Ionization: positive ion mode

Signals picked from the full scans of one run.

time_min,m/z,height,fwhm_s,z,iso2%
9.07,217.107,1.4e4,4,-,-
9.08,245.099,3.5e3,7,-,-
9.10,188.958,4.4e3,52,1,93
9.13,220.026,5.4e3,8,-,-
9.14,149.931,2.4e4,66,-,-
9.16,229.142,7.4e3,7,-,-
9.19,190.111,3.5e3,3,-,-
9.20,338.346,4.3e3,2,-,-
9.21,620.434,3.8e3,15,-,-
9.22,236.070,4.2e3,10,-,-
9.27,229.139,7.2e3,3,-,-
9.31,220.026,5.7e3,5,-,-
9.37,220.023,5.4e3,6,-,-
9.44,229.142,8.1e3,10,-,-
9.44,429.373,6.5e3,3,1,-
9.46,488.353,4.1e3,3,1,-
9.50,209.199,1.8e4,3,-,-
9.50,312.326,1.3e4,2,-,-
9.50,338.344,1.1e4,1,-,-
9.50,393.211,8.9e3,2,-,-
9.50,140.999,8.1e3,1,-,-
9.50,167.994,7.1e3,2,-,-
9.50,316.929,6.9e3,1,-,-
9.50,132.054,4.3e3,3,-,-
9.51,758.568,5.8e3,47,1,-
9.51,220.026,5.7e3,13,-,-
9.51,236.070,4.7e3,9,-,-
9.51,494.317,3.7e3,16,-,-
9.52,217.104,1.5e4,16,-,-
9.52,229.142,1.2e4,30,-,-
9.52,576.409,6.2e3,42,-,-
9.52,245.099,3.6e3,2,-,-
9.52,581.366,4.5e3,28,-,-
9.53,780.548,4.3e3,41,-,-
9.55,236.073,3.8e3,2,-,-
9.57,620.432,4.3e3,20,-,-
9.57,190.107,3.5e3,9,-,-
9.59,220.023,5.4e3,7,-,-
9.61,236.070,4.2e3,7,-,-
9.66,220.023,5.7e3,5,-,-
9.66,581.364,4.9e3,19,-,-
9.69,245.099,3.5e3,9,-,-
9.73,190.110,3.9e3,3,-,-
9.73,245.099,3.6e3,3,-,-
9.75,220.026,5.5e3,3,-,-
9.75,247.163,3.5e3,2,-,-
9.76,406.264,3.5e3,28,-,-
9.77,220.023,5.2e3,5,-,-
9.77,620.435,3.9e3,9,-,-
9.78,217.107,1.5e4,3,-,-
9.85,229.139,1.0e4,3,-,-
9.85,245.099,4.0e3,5,-,-
9.86,247.167,3.6e3,6,-,-
9.87,415.359,4.3e3,5,-,-
9.87,416.364,1.0e4,7,1,-
9.90,620.430,3.5e3,3,-,-
9.91,217.104,1.6e4,18,-,-
9.96,220.026,5.5e3,3,-,-
9.98,247.163,3.5e3,2,-,-
10.00,245.102,3.5e3,6,-,-
10.00,209.201,2.1e4,2,-,-
10.00,332.331,1.7e4,2,-,-
10.00,312.328,1.1e4,2,-,-
10.00,167.993,7.2e3,2,-,-
10.00,310.310,6.6e3,2,-,-
10.00,316.937,5.3e3,2,-,-
10.01,229.139,1.0e4,7,-,-
10.01,220.026,5.5e3,6,-,-
10.01,641.509,5.5e3,8,1,10
10.01,349.183,3.7e3,86,-,-
10.01,217.104,1.8e4,29,-,-
10.03,229.142,1.1e4,8,-,-
10.03,245.099,3.6e3,3,-,-
10.06,406.263,3.8e3,23,-,-
10.07,620.436,4.1e3,16,-,-
10.07,190.107,3.6e3,31,-,-
10.07,780.546,3.6e3,6,-,-
10.11,236.070,5.9e3,29,1,-
10.11,247.163,4.4e3,3,-,-
10.11,220.023,5.8e3,11,-,-
10.13,558.484,5.1e3,5,1,-
10.15,152.118,3.7e3,115,-,-
10.16,245.102,3.9e3,4,-,-
10.19,430.377,2.3e4,5,1,-
10.20,247.167,4.5e3,2,1,-
10.21,229.139,1.0e4,7,-,-
10.22,625.391,3.5e3,38,-,-
10.23,220.026,5.2e3,6,-,-
10.23,229.142,1.0e4,8,-,-
10.23,780.542,3.6e3,2,-,-
10.24,620.437,4.0e3,5,1,-
10.25,230.141,3.5e3,3,-,-
10.27,247.167,4.5e3,3,1,-
10.27,349.186,3.5e3,4,-,-
10.37,220.023,4.9e3,5,-,-
10.38,236.070,6.0e3,11,1,-
10.38,229.142,8.3e3,4,-,-
10.41,229.139,9.6e3,7,-,-
10.42,236.073,6.3e3,3,-,-
10.42,406.265,3.5e3,8,-,-
10.43,247.167,4.3e3,3,-,-
10.47,220.023,5.4e3,3,-,-
10.48,220.026,6.3e3,11,-,-
10.49,152.118,4.4e3,13,-,-
10.49,137.107,5.4e3,144,-,-
10.50,123.092,1.7e4,144,-,-
10.50,164.118,5.4e3,15,-,-
10.50,338.342,1.1e4,2,-,-
10.50,310.311,1.1e4,2,-,-
10.50,141.000,1.0e4,2,-,-
10.50,218.921,1.0e4,2,-,-
10.50,393.209,8.2e3,2,-,-
10.50,312.323,8.0e3,2,-,-
10.50,167.993,6.7e3,2,-,-
10.50,316.930,6.4e3,2,-,-
10.50,318.930,4.4e3,2,-,-
10.51,138.102,1.6e4,7,-,-
10.51,150.102,1.3e4,7,-,-
10.51,167.094,3.8e3,3,-,-
10.51,139.097,3.8e3,126,-,-
10.51,174.101,3.7e3,10,-,-
10.51,166.107,2.0e4,6,-,-
10.51,109.075,1.1e4,16,-,-
10.51,190.107,5.1e3,19,-,-
10.53,97.076,1.6e4,4,-,-
10.55,100.112,5.9e3,7,-,-
10.55,247.163,5.4e3,3,-,-
10.56,185.114,1.0e4,44,-,-
10.56,234.040,7.5e3,2,-,-
10.56,488.358,6.2e3,3,1,-
10.57,444.331,3.6e3,15,1,-
10.57,229.141,1.6e4,5,-,-
10.57,243.938,5.2e3,4,-,-
10.57,337.102,4.2e3,3,-,-
10.58,361.235,2.4e4,3,-,-
10.58,149.929,1.6e4,2,-,-
10.58,145.263,1.4e4,1,-,-
10.58,121.966,1.3e4,2,-,-
10.58,447.904,1.1e4,3,-,-
10.58,326.876,9.2e3,3,-,-
10.58,301.073,7.9e3,4,1,-
10.58,123.964,6.5e3,2,-,-
10.58,316.927,5.2e3,3,-,-
10.58,62.931,4.2e3,2,-,-
10.58,379.914,4.0e3,3,-,-
10.58,217.104,2.7e4,5,-,-
10.58,669.416,2.6e4,2,1,-
10.58,359.239,2.1e4,3,-,-
10.58,236.070,1.5e4,4,-,-
10.58,576.409,1.4e4,3,1,-
10.58,441.235,1.3e4,3,1,-
10.58,532.384,1.2e4,5,1,-
10.58,189.113,9.9e3,8,-,-
10.58,191.127,6.0e3,7,-,-
10.58,177.113,5.9e3,7,-,-
10.58,531.204,5.6e3,2,-,-
10.58,254.138,5.4e3,2,-,-
10.58,515.888,4.8e3,2,-,-
10.58,583.876,4.5e3,2,-,-
10.58,561.410,4.3e3,2,-,-
10.58,333.152,4.2e3,2,-,-
10.58,377.180,3.9e3,3,-,-
10.58,216.923,3.4e3,3,-,-
10.59,148.086,1.7e4,3,-,-
10.59,713.440,1.2e4,2,-,-
10.59,620.434,1.1e4,3,1,-
10.59,664.461,7.4e3,3,-,-
10.59,162.102,7.3e3,15,-,-
10.59,207.125,6.1e3,3,-,-
10.59,599.194,5.6e3,2,-,-
10.59,708.486,4.1e3,3,-,-
10.59,719.852,4.1e3,2,-,-
10.59,877.714,3.8e3,2,-,-
10.59,879.731,3.6e3,2,-,-
10.59,437.234,2.6e4,1,-,-
10.59,309.087,2.5e4,2,-,-
10.59,432.166,2.5e4,1,-,-
10.59,872.534,2.2e4,1,-,-
10.59,163.097,1.5e4,6,-,-
10.59,110.070,1.4e4,5,-,-
10.59,213.113,5.5e3,3,-,-
10.59,432.277,5.4e3,4,-,-
10.60,792.580,2.7e4,2,-,-
10.60,858.585,1.5e4,2,-,-
10.60,747.489,1.4e4,1,-,-
10.60,728.521,1.1e4,2,-,-
10.60,802.519,8.3e3,2,-,-
10.60,773.501,4.8e3,1,-,-
10.60,403.775,2.4e4,2,2,-
10.60,744.577,2.4e4,2,-,-
10.60,795.600,2.3e4,1,-,-
10.60,385.900,2.2e4,1,-,-
10.60,458.855,1.9e4,1,-,-
10.60,770.613,1.9e4,2,-,-
10.60,455.754,1.7e4,2,-,-
10.60,218.911,1.6e4,2,-,-
10.60,328.895,1.6e4,2,-,-
10.60,856.568,1.6e4,2,-,-
10.60,216.950,1.6e4,2,-,-
10.60,476.310,1.4e4,2,-,-
10.60,706.531,1.4e4,1,-,-
10.60,689.559,1.1e4,1,-,-
10.60,866.513,8.1e3,2,-,-
10.60,731.599,8.1e3,1,-,-
10.60,445.823,7.8e3,1,-,-
10.60,797.625,5.4e3,1,-,-
10.60,437.785,5.1e3,2,-,-
10.61,343.192,2.6e4,2,-,-
10.61,423.767,2.6e4,2,2,-
10.61,416.780,2.3e4,2,-,-
10.61,750.539,2.2e4,2,1,23
10.61,506.358,2.2e4,2,-,-
10.61,184.072,2.2e4,2,-,-
10.61,337.202,2.2e4,2,-,-
10.61,724.524,2.2e4,2,-,-
10.61,746.577,2.0e4,2,-,-
10.61,143.981,1.8e4,2,-,-
10.61,381.744,1.6e4,1,-,-
10.61,575.502,1.6e4,3,1,-
10.61,472.722,1.6e4,2,-,-
10.61,402.762,1.5e4,2,2,-
10.61,331.841,1.3e4,2,-,-
10.61,769.585,1.3e4,3,-,-
10.61,762.608,1.2e4,2,-,-
10.61,294.161,1.2e4,2,-,-
10.61,828.538,1.2e4,2,1,-
10.61,485.730,1.2e4,2,-,-
10.61,360.220,1.2e4,2,-,-
10.61,475.737,1.1e4,1,-,-
10.61,407.764,1.1e4,2,-,-
10.61,748.526,1.1e4,1,-,-
10.61,400.766,1.1e4,2,-,-
10.61,394.749,1.1e4,2,-,-
10.61,601.513,1.1e4,3,1,-
10.61,505.232,1.0e4,2,-,-
10.61,364.261,1.0e4,2,-,-
10.61,173.928,9.3e3,7,-,-
10.61,398.967,9.2e3,1,-,-
10.61,303.216,9.1e3,2,-,-
10.61,541.727,8.8e3,1,-,-
10.61,199.950,8.4e3,2,-,-
10.61,473.723,8.3e3,1,-,-
10.61,316.914,8.2e3,1,-,-
10.61,498.239,7.6e3,2,-,-
10.61,925.505,7.3e3,2,-,-
10.61,386.761,7.3e3,2,-,-
10.61,336.218,7.2e3,1,-,-
10.61,385.276,7.0e3,1,-,-
10.61,475.218,6.8e3,2,-,-
10.61,537.704,6.5e3,2,-,-
10.61,302.832,6.2e3,1,-,-
10.61,817.062,6.1e3,1,-,-
10.61,605.543,5.9e3,3,-,-
10.61,284.920,5.7e3,3,-,-
10.61,360.849,5.6e3,3,-,-
10.61,433.809,5.4e3,2,-,-
10.61,415.769,4.7e3,3,-,-
10.61,419.260,4.3e3,2,-,-
10.61,102.954,4.2e3,2,-,-
10.61,299.889,1.6e4,3,-,-
10.61,627.533,1.4e4,3,1,-
10.61,167.984,1.4e4,2,-,-
10.61,248.897,1.3e4,2,-,-
10.61,471.722,1.1e4,2,-,-
10.61,603.530,1.0e4,3,-,-
10.61,463.256,9.8e3,2,-,-
10.61,493.231,8.9e3,2,-,-
10.61,522.201,7.6e3,2,-,-
10.61,372.274,6.7e3,3,-,-
10.61,577.514,6.7e3,3,-,-
10.61,372.871,5.9e3,2,-,-
10.61,312.918,5.7e3,2,-,-
10.61,393.738,5.6e3,1,-,-
10.61,325.870,4.8e3,8,-,-
10.61,177.955,4.4e3,6,-,-
10.61,132.902,4.3e3,3,-,-
10.61,434.303,4.2e3,2,-,-
10.62,163.989,2.3e4,3,-,-
10.62,124.956,2.0e4,4,-,-
10.62,392.811,1.6e4,2,-,-
10.62,406.748,1.2e4,2,-,-
10.62,480.225,1.1e4,2,1,-
10.62,335.171,9.8e3,3,-,-
10.62,327.206,5.9e3,3,-,-
10.62,154.004,5.8e3,14,-,-
10.62,485.231,5.7e3,2,-,-
10.62,419.754,5.0e3,2,-,-
10.62,91.505,1.4e4,4,-,-
10.62,186.956,1.3e4,6,-,-
10.62,182.961,1.3e4,1,-,-
10.62,108.961,6.9e3,7,-,-
10.63,115.963,1.8e4,7,-,-
10.63,126.970,1.3e4,3,-,-
10.63,99.512,1.2e4,4,-,-
10.63,303.883,1.1e4,7,-,-
10.63,127.969,7.7e3,2,-,-
10.63,69.994,5.4e3,4,-,-
10.63,369.351,5.0e3,8,-,-
10.63,204.888,4.2e3,4,-,-
10.63,241.884,2.6e4,3,-,-
10.63,197.915,1.0e4,3,-,-
10.63,149.082,8.3e3,8,-,-
10.63,261.888,7.1e3,5,-,-
10.63,254.912,6.8e3,2,-,-
10.63,117.959,5.9e3,6,-,-
10.63,296.860,4.7e3,3,-,-
10.64,125.082,1.6e4,5,-,-
10.64,278.891,1.4e4,4,-,-
10.64,118.064,1.4e4,11,-,-
10.64,156.984,8.5e3,6,-,-
10.64,266.935,5.9e3,3,-,-
10.64,201.974,5.3e3,3,-,-
10.64,280.887,5.3e3,4,-,-
10.64,256.954,4.8e3,2,-,-
10.64,259.892,4.7e3,9,-,-
10.64,282.907,4.6e3,2,-,-
10.64,248.171,3.6e3,3,-,-
10.64,184.002,2.1e4,9,-,-
10.64,68.994,1.3e4,18,-,-
10.64,133.929,1.3e4,3,-,-
10.64,258.887,1.3e4,6,-,-
10.64,238.943,8.9e3,3,-,-
10.64,231.904,7.7e3,3,-,-
10.64,101.950,6.4e3,7,-,-
10.64,73.532,5.5e3,10,-,-
10.64,136.463,4.6e3,11,-,-
10.64,382.787,3.6e3,5,-,-
10.65,111.983,2.0e4,16,-,-
10.65,61.008,1.2e4,8,-,-
10.65,98.512,8.5e3,23,-,-
10.65,279.092,7.4e3,3,-,-
10.65,294.862,3.8e3,6,-,-
10.66,82.014,7.8e3,14,-,-
10.67,123.040,1.7e4,16,-,-
10.67,126.956,1.1e4,33,-,-
10.67,149.956,9.4e3,8,-,-
10.67,156.041,8.0e3,10,-,-
10.67,129.951,7.3e3,11,-,-
10.67,189.961,5.6e3,6,-,-
10.67,262.915,4.9e3,2,-,-
10.67,250.896,3.6e3,7,-,-
10.67,347.817,9.2e3,17,-,-
10.67,176.971,9.0e3,15,-,-
10.67,167.547,4.4e3,5,-,-
10.67,127.458,3.8e3,8,-,-
10.68,127.966,7.3e3,3,-,-
10.68,392.814,1.4e4,7,-,-
10.68,248.900,6.8e3,9,-,-
10.68,226.952,4.1e3,3,-,-
10.69,260.925,2.4e4,7,-,-
10.69,297.872,9.8e3,13,-,-
10.69,89.940,5.5e3,14,-,-
10.69,276.895,9.8e3,11,-,-
10.69,56.967,4.8e3,13,-,-
10.70,236.939,1.1e4,33,-,-
10.70,279.089,6.5e3,3,1,-
10.70,273.955,6.3e3,6,-,-
10.70,265.903,5.0e3,4,-,-
10.70,158.025,1.4e4,6,-,-
10.70,257.975,4.4e3,7,-,-
10.71,167.013,2.4e4,17,-,-
10.71,272.933,8.3e3,8,-,-
10.71,165.046,4.5e3,17,-,-
10.71,168.025,4.2e3,15,-,-
10.71,273.951,6.4e3,4,-,-
10.72,256.951,4.1e3,7,-,-
10.72,261.891,4.0e3,2,-,-
10.72,191.941,6.6e3,72,-,-
10.73,148.977,7.6e3,15,-,-
10.73,156.968,3.7e3,4,-,-
10.74,176.554,4.0e3,39,-,-
10.77,171.992,1.8e4,19,-,-
10.77,279.092,6.5e3,4,-,-
10.78,302.928,7.5e3,16,-,-
10.79,210.939,3.6e3,8,-,-
10.80,102.013,3.6e3,27,-,-
10.80,177.951,1.2e4,50,-,-
10.82,115.978,5.6e3,40,-,-
10.83,129.953,6.9e3,32,-,-
10.84,218.974,1.4e4,21,-,-
10.84,210.934,3.9e3,11,-,-
10.84,219.896,9.8e3,4,-,-
10.84,279.913,3.8e3,15,-,-
10.85,175.535,3.5e3,27,-,-
10.85,258.887,1.2e4,24,-,-
10.85,199.976,5.0e3,13,-,-
10.85,218.148,4.9e3,4,-,-
10.87,318.898,9.6e3,21,1,-
10.88,248.900,6.4e3,8,-,-
10.88,336.907,4.5e3,26,-,-
10.89,232.930,3.8e3,2,-,-
10.90,72.938,4.4e3,42,-,-
10.90,152.996,4.1e3,25,-,-
10.90,260.922,6.7e3,6,-,-
10.91,276.895,1.2e4,14,-,-
10.91,334.871,6.8e3,21,-,-
10.92,234.946,7.3e3,26,-,-
10.92,259.892,9.1e3,12,-,-
10.92,195.963,5.0e3,4,-,-
10.94,114.966,1.3e4,39,-,-
